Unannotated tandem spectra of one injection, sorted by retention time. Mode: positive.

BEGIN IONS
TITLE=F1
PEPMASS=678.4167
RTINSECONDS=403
200.9529 2
307.2649 4
612.3755 4
612.8787 3
621.3576 2
678.4172 100
END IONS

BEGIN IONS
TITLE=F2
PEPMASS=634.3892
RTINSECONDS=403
87.0452 1
89.0589 1
128.9541 1
133.0870 2
158.9650 1
221.1366 1
226.9530 1
307.2647 4
355.2160 1
371.1622 1
568.3656 1
568.8535 1
577.8412 1
631.3876 1
631.8849 1
634.3901 100
END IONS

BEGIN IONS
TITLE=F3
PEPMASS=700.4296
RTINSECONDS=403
158.9637 12
307.2582 5
343.2243 9
371.1573 6
634.3915 18
634.8747 6
635.3835 8
644.0073 13
700.4287 100
END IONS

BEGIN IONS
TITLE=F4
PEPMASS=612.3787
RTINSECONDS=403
133.0862 2
158.9641 1
177.1124 1
307.2637 4
308.2661 1
343.2250 1
546.3391 1
546.8428 1
555.3281 1
555.8286 1
609.3702 1
610.3600 1
612.3769 100
END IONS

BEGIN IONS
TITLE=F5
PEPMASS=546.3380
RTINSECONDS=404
95.0855 1
109.1025 1
133.0867 2
135.0034 1
177.1674 1
307.2649 5
308.2718 1
371.1631 2
372.1683 1
393.2083 1
489.2899 1
543.3251 1
543.8298 1
546.3372 100
END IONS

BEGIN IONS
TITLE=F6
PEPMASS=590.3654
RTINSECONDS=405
133.0864 2
307.2664 6
524.3198 3
524.8268 2
533.2960 2
590.3630 100
END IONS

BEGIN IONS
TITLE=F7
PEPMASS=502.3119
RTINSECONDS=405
89.0605 5
121.1019 3
299.0608 3
307.2633 7
502.3106 100
END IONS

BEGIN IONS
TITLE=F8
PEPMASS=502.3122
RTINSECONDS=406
128.9529 6
307.2713 14
499.3534 8
502.3094 100
END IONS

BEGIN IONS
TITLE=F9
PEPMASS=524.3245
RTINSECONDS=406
307.2628 8
524.3256 100
END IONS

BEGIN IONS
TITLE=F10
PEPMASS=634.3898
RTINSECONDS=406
158.9630 2
226.9507 4
307.2658 5
568.3448 2
630.4188 3
631.4303 22
631.8770 1
632.4266 7
634.3890 100
END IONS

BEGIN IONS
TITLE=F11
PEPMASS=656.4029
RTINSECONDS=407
262.9279 4
307.2628 8
308.2675 7
590.3663 8
656.4014 100
END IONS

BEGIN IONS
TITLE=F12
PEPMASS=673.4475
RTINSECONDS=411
158.9642 3
200.9522 3
227.2011 2
607.3756 5
607.8683 2
673.4507 100
END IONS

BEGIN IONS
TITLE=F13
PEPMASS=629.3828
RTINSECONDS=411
227.2008 8
228.2063 2
563.3361 3
563.8449 4
629.3814 100
END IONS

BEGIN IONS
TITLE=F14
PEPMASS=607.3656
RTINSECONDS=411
200.9524 5
206.8938 2
227.2014 8
228.2011 2
307.2657 6
541.8359 2
605.3552 2
607.3651 100
END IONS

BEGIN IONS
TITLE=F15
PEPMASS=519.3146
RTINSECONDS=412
227.2007 12
228.2051 2
516.3157 1
519.3132 100
END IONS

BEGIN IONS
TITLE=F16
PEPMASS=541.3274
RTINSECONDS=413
80.9483 1
227.2002 9
228.2059 1
475.2856 4
475.7889 2
476.2994 1
483.2600 1
541.3272 100
END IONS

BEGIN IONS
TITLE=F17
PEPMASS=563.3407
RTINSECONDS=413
128.9529 4
158.9661 5
227.1992 13
453.2758 18
453.7810 8
475.2887 6
497.2995 33
497.8008 18
498.3119 6
505.7849 4
561.3966 4
563.3396 100
END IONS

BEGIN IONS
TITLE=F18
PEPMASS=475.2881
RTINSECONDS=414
89.0606 1
133.0862 1
227.2006 16
228.2048 2
472.2773 1
473.3438 1
475.2872 100
END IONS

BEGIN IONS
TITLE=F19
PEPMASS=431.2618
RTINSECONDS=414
89.0608 2
133.0865 2
152.0592 2
174.0719 5
189.0437 2
196.0870 4
207.0542 2
227.2004 58
228.2051 10
233.0697 2
321.1214 2
428.2528 4
428.7540 3
429.3190 2
431.2611 100
END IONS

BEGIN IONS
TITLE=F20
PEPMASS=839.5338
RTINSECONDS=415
227.2019 1
707.4576 1
839.5337 100
END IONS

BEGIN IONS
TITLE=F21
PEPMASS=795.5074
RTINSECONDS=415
795.5079 100
END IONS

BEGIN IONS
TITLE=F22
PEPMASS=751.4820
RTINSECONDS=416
751.4821 100
END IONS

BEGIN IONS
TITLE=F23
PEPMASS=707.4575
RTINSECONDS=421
705.4198 4
707.4561 100
END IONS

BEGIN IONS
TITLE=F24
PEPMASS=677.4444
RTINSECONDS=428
200.9504 26
216.9251 9
218.9197 5
336.9291 10
677.4454 100
END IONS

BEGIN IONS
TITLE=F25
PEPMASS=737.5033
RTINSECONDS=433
90.9796 1
158.9619 1
200.9518 1
533.1277 1
737.5026 100
END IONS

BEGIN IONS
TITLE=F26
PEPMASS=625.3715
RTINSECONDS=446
393.9701 3
477.9906 5
540.0069 13
558.0172 4
622.0290 100
623.0320 25
END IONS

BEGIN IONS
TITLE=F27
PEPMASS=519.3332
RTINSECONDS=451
95.0847 4
158.9646 4
517.3666 16
519.3320 100
END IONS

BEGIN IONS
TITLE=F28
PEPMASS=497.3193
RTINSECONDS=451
128.9528 5
158.9642 3
226.9510 4
497.3189 100
END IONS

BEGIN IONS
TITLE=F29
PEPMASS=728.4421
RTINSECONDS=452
158.9639 3
200.9537 2
307.2641 6
728.4407 100
END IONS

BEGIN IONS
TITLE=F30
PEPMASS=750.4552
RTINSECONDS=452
133.0861 4
226.9526 3
307.2632 3
684.4111 5
684.9119 2
750.4561 100
END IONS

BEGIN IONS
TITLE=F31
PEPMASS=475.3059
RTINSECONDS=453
475.3058 100
END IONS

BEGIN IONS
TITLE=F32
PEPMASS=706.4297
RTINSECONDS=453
158.9666 4
174.9554 3
226.9531 12
307.2632 5
368.8816 3
507.2738 8
508.2723 6
640.3983 4
640.8900 3
644.0052 5
706.4301 100
END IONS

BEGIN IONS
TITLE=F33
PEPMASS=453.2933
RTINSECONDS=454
450.2491 2
453.2928 100
END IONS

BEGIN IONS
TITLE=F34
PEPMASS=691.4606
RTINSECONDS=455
158.9652 2
216.9217 3
226.9501 2
691.4611 100
END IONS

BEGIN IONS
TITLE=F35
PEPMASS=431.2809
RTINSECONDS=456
90.9780 9
158.9638 15
226.9514 5
431.2795 100
END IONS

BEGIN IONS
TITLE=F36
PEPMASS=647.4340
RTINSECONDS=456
144.0715 1
158.9635 2
200.9485 1
226.9509 1
644.0010 2
647.4338 100
END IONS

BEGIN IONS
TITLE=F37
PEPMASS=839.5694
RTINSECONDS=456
216.9220 1
226.9513 4
362.9324 1
430.9161 1
498.8288 1
839.5682 100
END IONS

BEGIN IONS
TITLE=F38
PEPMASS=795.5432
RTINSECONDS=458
226.9496 1
795.5446 100
END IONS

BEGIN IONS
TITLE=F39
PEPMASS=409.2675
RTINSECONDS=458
409.2667 66
409.7654 100
END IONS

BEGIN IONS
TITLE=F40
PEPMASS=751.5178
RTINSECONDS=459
226.9506 1
751.5181 100
END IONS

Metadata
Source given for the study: Marine Sediment
MS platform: impact
Study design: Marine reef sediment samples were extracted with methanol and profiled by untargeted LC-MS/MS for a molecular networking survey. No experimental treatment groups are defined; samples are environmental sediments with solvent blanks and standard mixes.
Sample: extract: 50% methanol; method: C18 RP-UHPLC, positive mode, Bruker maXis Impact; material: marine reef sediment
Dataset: SEED Sediment Samples Dec 2018
Accession: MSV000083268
